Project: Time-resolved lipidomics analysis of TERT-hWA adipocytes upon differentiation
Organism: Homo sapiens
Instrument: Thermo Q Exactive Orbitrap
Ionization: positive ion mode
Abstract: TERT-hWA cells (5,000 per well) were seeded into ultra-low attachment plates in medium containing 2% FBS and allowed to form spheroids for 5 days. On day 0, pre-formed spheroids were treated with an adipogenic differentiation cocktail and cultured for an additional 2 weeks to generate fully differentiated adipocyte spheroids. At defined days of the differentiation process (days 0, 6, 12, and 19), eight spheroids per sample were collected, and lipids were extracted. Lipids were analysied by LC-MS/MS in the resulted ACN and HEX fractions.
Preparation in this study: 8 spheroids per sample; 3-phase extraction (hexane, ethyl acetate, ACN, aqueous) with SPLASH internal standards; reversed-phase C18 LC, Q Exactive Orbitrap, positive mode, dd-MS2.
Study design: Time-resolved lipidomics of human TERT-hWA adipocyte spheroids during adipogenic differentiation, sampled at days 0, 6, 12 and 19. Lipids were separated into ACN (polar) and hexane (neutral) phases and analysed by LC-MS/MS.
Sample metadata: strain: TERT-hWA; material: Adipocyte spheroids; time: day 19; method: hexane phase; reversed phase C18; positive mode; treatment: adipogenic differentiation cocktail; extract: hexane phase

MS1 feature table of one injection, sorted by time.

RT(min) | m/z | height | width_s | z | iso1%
26.80 | 625.2378 | 1.5e5 | 660 | 1 | 61
26.80 | 334.8373 | 7.3e4 | 484 | - | -
26.80 | 379.2528 | 5.8e4 | 106 | - | -
26.80 | 266.8500 | 5.7e4 | 212 | - | -
26.80 | 297.1689 | 5.0e4 | 40 | - | -
26.80 | 295.2633 | 5.0e4 | 21 | - | -
26.80 | 317.1361 | 4.8e4 | 58 | - | -
26.80 | 310.2001 | 4.7e4 | 42 | - | -
26.80 | 317.1943 | 4.6e4 | 45 | - | -
26.84 | 628.5000 | 8.3e4 | 732 | - | -
26.84 | 284.2223 | 4.8e4 | 56 | - | -
26.84 | 548.8766 | 4.8e4 | 13 | - | -
26.84 | 432.2812 | 4.6e4 | 37 | - | -
26.89 | 309.2274 | 1.5e5 | 1249 | - | -
26.89 | 531.4781 | 8.2e4 | 457 | - | -
26.89 | 384.3472 | 5.6e4 | 181 | - | -
26.89 | 368.2648 | 5.3e4 | 208 | - | -
26.89 | 832.2415 | 5.1e4 | 90 | - | -
26.89 | 702.5369 | 4.8e4 | 42 | - | -
26.89 | 470.3334 | 4.3e4 | 32 | - | -
26.93 | 385.2742 | 2.8e5 | 727 | - | -
26.93 | 351.9123 | 1.9e5 | 189 | - | -
26.93 | 699.2567 | 1.6e5 | 783 | - | -
26.93 | 648.4632 | 1.4e5 | 660 | - | -
26.93 | 270.2794 | 1.1e5 | 1211 | - | -
26.93 | 317.3054 | 6.5e4 | 622 | - | -
26.93 | 519.3606 | 6.5e4 | 109 | - | -
26.93 | 773.2755 | 6.2e4 | 412 | - | -
26.93 | 824.7703 | 5.9e4 | 109 | - | -
26.93 | 583.3783 | 5.6e4 | 42 | - | -
26.93 | 527.8670 | 5.2e4 | 42 | - | -
26.93 | 520.4373 | 5.1e4 | 40 | - | -
26.93 | 553.1987 | 4.7e4 | 93 | - | -
26.93 | 498.4007 | 4.7e4 | 40 | - | -
26.93 | 271.1900 | 4.6e4 | 21 | - | -
26.93 | 307.2251 | 4.4e4 | 21 | - | -
26.93 | 389.1124 | 3.8e4 | 16 | - | -
26.98 | 256.8508 | 1.2e5 | 253 | - | -
27.02 | 613.1834 | 9.2e4 | 780 | - | -
27.07 | 294.1551 | 1.4e5 | 732 | - | -
